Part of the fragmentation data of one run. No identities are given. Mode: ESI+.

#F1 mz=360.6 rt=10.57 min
{"mz_array": [163.2,215.4,233.4,261.4,265.4,275.4,279.4,293.5,294.5,325.5], "intensity_array": [0.20,0.24,0.34,0.62,0.29,0.26,0.39,1.00,0.20,0.16]}

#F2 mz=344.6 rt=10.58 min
{"mz_array": [101.2,231.4,235.4,249.4,277.5,278.5,295.5,309.5,327.5,344.7], "intensity_array": [0.11,0.14,0.30,0.26,1.00,0.13,0.19,0.20,0.12,0.22]}

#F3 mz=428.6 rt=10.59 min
{"mz_array": [273.3,288.4,289.4,316.4,317.4,329.4,372.5,373.5,385.5,428.6], "intensity_array": [0.03,0.03,0.04,0.07,0.01,0.01,0.24,0.04,0.01,1.00]}

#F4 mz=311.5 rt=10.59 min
{"mz_array": [153.2,179.3,209.3,237.3,251.4,255.4,261.4,279.4,311.5,311.5], "intensity_array": [0.11,0.12,1.00,0.69,0.43,0.18,0.11,0.10,0.12,0.17]}

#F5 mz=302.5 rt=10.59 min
{"mz_array": [88.2,95.2,109.2,111.2,189.4,207.4,235.4,253.4,256.5,302.6], "intensity_array": [0.15,0.19,0.22,0.33,1.00,0.19,0.11,0.11,0.18,0.55]}

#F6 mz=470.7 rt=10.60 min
{"mz_array": [173.5,361.5,389.5,403.6,403.6,421.6,421.6,435.6,435.7,453.7], "intensity_array": [0.41,0.38,0.48,0.45,0.46,1.00,0.36,0.49,0.47,0.51]}

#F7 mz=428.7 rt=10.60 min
{"mz_array": [273.3,288.4,289.4,316.4,372.5,373.5,379.6,385.5,428.6], "intensity_array": [0.03,0.03,0.04,0.06,0.21,0.04,0.01,0.01,1.00]}

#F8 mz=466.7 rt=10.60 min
{"mz_array": [339.5,357.5,371.6,389.6,399.6,417.6,431.6,431.7,449.7,449.7], "intensity_array": [0.32,0.46,0.52,0.48,0.45,1.00,0.74,0.53,0.92,0.45]}

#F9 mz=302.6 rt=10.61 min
{"mz_array": [74.1,88.2,95.2,109.2,111.2,189.4,207.4,253.4,256.5,302.6], "intensity_array": [0.16,0.24,0.30,0.26,0.36,1.00,0.17,0.15,0.27,0.85]}

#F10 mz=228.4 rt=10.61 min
{"mz_array": [55.1,67.1,81.2,83.2,95.2,109.2,120.1,175.3,193.4,228.5], "intensity_array": [0.36,0.39,0.35,0.30,1.00,0.43,0.38,0.45,0.24,0.29]}

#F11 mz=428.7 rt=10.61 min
{"mz_array": [273.3,288.4,289.4,316.4,319.5,347.5,372.5,373.5,379.6,428.6], "intensity_array": [0.03,0.04,0.04,0.07,0.01,0.01,0.24,0.05,0.03,1.00]}

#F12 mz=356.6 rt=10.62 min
{"mz_array": [90.1,95.2,97.2,107.2,125.2,189.3,242.4,249.4,282.5,338.6], "intensity_array": [1.00,0.37,0.17,0.17,0.20,0.36,0.62,0.31,0.27,0.22]}

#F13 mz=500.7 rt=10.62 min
{"mz_array": [331.5,341.5,373.5,391.6,419.6,433.7,451.6,451.7,483.7,500.8], "intensity_array": [0.51,0.44,0.64,0.66,0.76,0.64,1.00,0.50,0.47,0.47]}

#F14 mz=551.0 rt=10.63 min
{"mz_array": [173.5,483.7,501.7,501.7,515.7,515.8,532.9,533.8,533.8,551.0], "intensity_array": [0.10,0.09,0.13,0.09,0.10,0.13,0.10,0.11,0.13,1.00]}

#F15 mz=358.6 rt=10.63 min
{"mz_array": [99.1,165.3,207.3,225.3,291.4,291.5,299.5,309.5,323.5,358.7], "intensity_array": [1.00,0.21,0.28,0.25,0.21,0.17,0.15,0.30,0.14,0.44]}

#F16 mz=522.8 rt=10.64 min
{"mz_array": [427.6,455.7,455.7,473.7,487.7,487.8,491.7,505.7,506.7,522.9], "intensity_array": [0.35,0.34,0.28,0.49,0.48,0.39,0.27,0.56,0.28,1.00]}

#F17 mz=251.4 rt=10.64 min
{"mz_array": [59.1,95.2,107.2,109.2,151.2,173.3,191.3,191.3,219.4,251.4], "intensity_array": [0.49,0.25,0.24,0.25,1.00,0.27,0.28,0.39,0.34,0.73]}

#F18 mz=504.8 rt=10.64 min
{"mz_array": [151.2,427.6,455.7,469.7,469.7,473.7,487.7,487.8,504.7,504.8], "intensity_array": [0.37,0.44,0.49,0.50,0.51,0.39,1.00,0.68,0.53,0.56]}

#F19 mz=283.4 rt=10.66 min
{"mz_array": [111.2,121.2,149.2,181.3,195.4,242.5,251.4,265.4,269.4,283.4], "intensity_array": [0.10,0.09,0.15,0.09,0.11,0.09,0.18,0.97,0.15,1.00]}

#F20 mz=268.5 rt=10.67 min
{"mz_array": [57.1,81.2,93.2,95.2,111.2,181.3,195.4,219.4,251.4,268.5], "intensity_array": [0.09,0.13,0.08,0.14,0.15,0.11,0.12,0.09,0.16,1.00]}

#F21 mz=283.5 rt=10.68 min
{"mz_array": [95.2,111.2,149.2,195.4,223.4,242.5,251.4,265.4,269.4,283.4], "intensity_array": [0.18,0.19,0.24,0.18,0.15,0.21,0.25,0.71,0.38,1.00]}

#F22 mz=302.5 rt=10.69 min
{"mz_array": [81.2,95.2,107.2,109.2,111.2,125.2,189.4,207.4,235.4,253.4], "intensity_array": [0.14,0.25,0.18,0.20,0.32,0.14,1.00,0.32,0.29,0.42]}

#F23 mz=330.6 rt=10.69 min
{"mz_array": [121.2,199.3,207.3,235.4,245.4,263.4,281.5,282.5,313.5,330.6], "intensity_array": [0.12,0.13,0.11,0.36,0.22,0.91,1.00,0.13,0.13,0.13]}

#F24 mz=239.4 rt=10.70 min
{"mz_array": [57.1,95.2,119.2,121.2,161.3,179.3,207.3,211.4,221.4,239.4], "intensity_array": [0.50,0.22,0.23,0.22,0.30,0.48,0.60,0.53,0.22,1.00]}

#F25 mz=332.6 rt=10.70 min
{"mz_array": [81.2,95.2,109.2,121.2,201.4,219.4,237.4,251.4,265.4,297.5], "intensity_array": [0.41,0.48,0.32,0.32,0.88,0.90,0.33,1.00,0.44,0.28]}

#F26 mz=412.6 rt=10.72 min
{"mz_array": [171.3,245.4,259.4,270.5,273.4,305.4,365.5,365.6,379.6,397.6], "intensity_array": [0.21,0.21,0.20,1.00,0.22,0.25,0.53,0.33,0.24,0.24]}

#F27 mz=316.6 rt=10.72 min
{"mz_array": [70.1,71.2,85.2,88.2,106.2,298.6,316.6,316.7], "intensity_array": [0.04,0.03,0.02,0.10,0.21,0.01,1.00,0.01]}

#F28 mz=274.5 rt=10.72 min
{"mz_array": [95.2,161.3,179.3,189.3,207.3,225.4,239.4,243.4,257.4,274.5], "intensity_array": [0.07,0.31,0.44,0.20,1.00,0.13,0.54,0.17,0.13,0.28]}

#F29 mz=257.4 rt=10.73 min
{"mz_array": [95.2,119.2,147.3,161.3,179.3,189.3,207.3,225.4,239.4,243.4], "intensity_array": [0.14,0.14,0.17,0.47,0.66,0.29,1.00,0.16,0.29,0.14]}

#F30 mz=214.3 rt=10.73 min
{"mz_array": [57.1,71.2,102.1,214.3,214.5], "intensity_array": [0.30,0.17,1.00,0.47,0.04]}

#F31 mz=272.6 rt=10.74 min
{"mz_array": [57.1,62.1,161.3,179.3,189.3,207.3,225.4,239.4,243.4,257.4], "intensity_array": [0.15,0.21,0.41,0.53,0.23,1.00,0.18,0.54,0.32,0.18]}

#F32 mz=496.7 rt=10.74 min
{"mz_array": [273.3,288.4,289.4,405.5,429.6,447.6,461.7,461.7,479.7,496.7], "intensity_array": [0.73,1.00,0.19,0.43,0.23,0.40,0.23,0.18,0.35,0.93]}

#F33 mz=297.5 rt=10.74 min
{"mz_array": [95.2,111.2,115.2,129.2,145.2,187.3,215.3,219.4,233.3,247.4], "intensity_array": [0.40,0.65,0.42,0.52,0.40,1.00,0.69,0.80,0.41,0.57]}

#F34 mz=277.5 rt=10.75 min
{"mz_array": [95.1,119.2,163.2,203.3,217.3,217.4,245.4,259.4,277.4,277.5], "intensity_array": [0.64,0.27,0.28,0.48,0.46,0.25,0.24,0.27,0.62,1.00]}

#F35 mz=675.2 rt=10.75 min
{"mz_array": [115.2,117.2,118.2,173.5,175.3,233.4,291.5,349.6,658.1,675.2], "intensity_array": [0.16,1.00,0.07,0.10,0.65,0.39,0.12,0.11,0.16,0.27]}

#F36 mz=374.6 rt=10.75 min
{"mz_array": [95.2,247.4,261.4,275.4,289.5,293.5,307.5,315.5,325.5,325.5], "intensity_array": [0.34,1.00,0.32,0.25,0.30,0.71,0.42,0.24,0.25,0.61]}

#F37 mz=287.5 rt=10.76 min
{"mz_array": [97.2,113.2,125.2,135.3,153.3,177.3,187.3,205.3,223.4,241.4], "intensity_array": [0.13,0.10,0.10,0.09,0.53,0.21,0.10,0.34,0.30,1.00]}

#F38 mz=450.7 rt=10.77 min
{"mz_array": [173.5,341.5,355.5,373.6,383.6,401.6,415.6,419.6,433.7,450.7], "intensity_array": [0.45,0.53,0.50,0.45,0.46,0.93,0.73,0.41,1.00,0.46]}

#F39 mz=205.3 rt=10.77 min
{"mz_array": [81.2,91.1,125.2,131.2,145.2,159.3,163.3,177.3,187.3,205.3], "intensity_array": [0.20,0.11,0.11,0.11,0.28,0.18,0.14,0.74,0.21,1.00]}

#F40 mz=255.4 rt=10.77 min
{"mz_array": [97.2,102.1,125.2,135.3,153.3,177.3,205.3,214.3,223.4,241.4], "intensity_array": [0.28,0.16,0.18,0.20,1.00,0.29,0.40,0.21,0.40,0.72]}

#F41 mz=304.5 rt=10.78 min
{"mz_array": [153.3,154.3,178.3,188.3,206.3,223.4,224.4,241.4,242.4,256.4], "intensity_array": [0.15,0.30,0.16,0.07,0.28,0.13,0.61,0.21,1.00,0.51]}

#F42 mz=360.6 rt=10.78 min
{"mz_array": [149.2,233.4,243.4,251.4,261.4,262.4,279.4,293.5,294.5,325.5], "intensity_array": [0.06,0.06,0.05,0.05,1.00,0.15,0.11,0.53,0.09,0.07]}

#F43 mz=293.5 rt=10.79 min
{"mz_array": [109.2,125.2,149.2,215.4,219.4,233.4,243.4,261.4,293.5,293.5], "intensity_array": [0.08,0.07,0.22,0.10,0.07,0.24,0.12,1.00,0.32,0.13]}

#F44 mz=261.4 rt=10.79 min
{"mz_array": [149.2,173.3,187.3,201.3,201.3,215.4,229.3,261.4,261.4,261.4], "intensity_array": [0.45,0.27,0.30,0.36,0.44,0.24,0.26,0.28,1.00,0.34]}

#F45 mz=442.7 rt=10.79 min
{"mz_array": [173.5,315.5,333.5,347.5,361.5,375.6,393.6,407.6,425.6,442.8], "intensity_array": [0.39,0.43,0.56,0.40,0.43,0.72,1.00,0.54,0.36,0.50]}

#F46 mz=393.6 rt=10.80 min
{"mz_array": [299.5,301.5,329.5,345.5,359.5,361.5,361.6,377.6,393.6,393.6], "intensity_array": [0.30,0.31,0.33,0.44,0.29,0.34,0.81,0.48,0.43,1.00]}

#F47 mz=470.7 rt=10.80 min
{"mz_array": [159.3,270.5,389.5,403.6,421.6,421.6,435.6,435.7,453.7,470.8], "intensity_array": [0.40,0.69,0.38,0.71,0.85,0.64,0.51,0.49,0.39,1.00]}

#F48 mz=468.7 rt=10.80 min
{"mz_array": [341.5,359.5,373.6,387.6,401.6,419.6,419.6,433.7,451.6,451.7], "intensity_array": [0.39,0.38,0.34,0.33,0.59,0.27,1.00,0.56,0.32,0.68]}

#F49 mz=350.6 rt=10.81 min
{"mz_array": [81.2,213.3,215.4,273.4,287.5,297.5,315.5,316.5,333.5,350.6], "intensity_array": [0.15,0.26,0.32,0.15,0.15,0.38,1.00,0.18,0.37,0.37]}

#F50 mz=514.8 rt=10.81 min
{"mz_array": [95.2,109.2,173.5,270.5,433.6,447.6,465.7,466.7,479.7,514.8], "intensity_array": [0.53,0.62,0.81,0.63,0.70,0.62,1.00,0.62,0.75,0.56]}

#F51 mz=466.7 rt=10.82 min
{"mz_array": [104.2,184.3,357.5,371.6,399.6,417.6,431.6,431.7,449.7,466.8], "intensity_array": [0.57,0.80,0.49,0.43,0.50,1.00,0.78,0.48,0.82,0.64]}

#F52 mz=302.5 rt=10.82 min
{"mz_array": [57.1,95.2,97.2,111.2,123.2,135.3,189.4,207.4,235.4,253.4], "intensity_array": [0.11,0.16,0.11,0.20,0.12,0.16,0.62,0.17,0.13,1.00]}

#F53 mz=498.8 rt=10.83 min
{"mz_array": [89.1,104.2,133.2,184.3,283.5,431.6,449.6,449.7,481.7,498.8], "intensity_array": [0.40,0.78,0.42,1.00,0.65,0.41,0.56,0.76,0.36,0.72]}

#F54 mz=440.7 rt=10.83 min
{"mz_array": [313.5,331.5,345.5,359.5,363.5,373.5,391.6,405.6,423.6,423.7], "intensity_array": [0.31,0.47,0.46,0.42,0.40,0.37,1.00,0.53,0.52,0.30]}

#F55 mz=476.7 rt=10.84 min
{"mz_array": [96.2,136.2,188.3,189.4,378.7,379.7,395.6,441.7,459.7,476.7], "intensity_array": [1.00,0.20,0.24,0.22,0.77,0.26,0.17,0.23,0.33,0.39]}

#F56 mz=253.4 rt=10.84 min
{"mz_array": [71.1,81.2,93.2,95.2,123.2,133.2,175.3,211.4,225.4,253.4], "intensity_array": [0.09,0.16,0.12,0.12,0.09,0.12,0.08,0.09,0.19,1.00]}

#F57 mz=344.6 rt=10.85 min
{"mz_array": [123.2,139.2,151.2,231.4,249.4,259.4,277.5,295.5,313.5,327.5], "intensity_array": [0.28,0.57,0.41,0.39,0.52,0.45,1.00,0.75,0.34,0.24]}

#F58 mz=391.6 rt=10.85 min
{"mz_array": [111.2,143.2,149.2,151.2,187.3,215.3,359.5,375.6,391.6,391.6], "intensity_array": [0.12,0.14,0.62,0.18,0.21,1.00,0.13,0.15,0.23,0.28]}

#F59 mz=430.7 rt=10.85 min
{"mz_array": [155.2,187.3,270.5,283.4,289.4,303.5,349.5,381.6,430.7,430.8], "intensity_array": [0.18,0.31,0.70,0.24,0.18,0.15,0.20,0.31,0.20,1.00]}

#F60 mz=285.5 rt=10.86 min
{"mz_array": [81.2,93.2,119.2,175.3,203.3,221.4,225.4,249.4,253.4,285.5], "intensity_array": [0.13,0.12,0.13,0.14,0.12,0.31,0.17,0.26,1.00,0.43]}

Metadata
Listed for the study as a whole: Synechococcus, environmental samples
MS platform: Orbitrap ID-X
Run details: material: marine dissolved organic matter; method: Orbitrap ID-X, positive mode, MS2; extract: PPL solid-phase extraction
Dataset: DOM Interlab-LCMS 2021 - lab13
Repository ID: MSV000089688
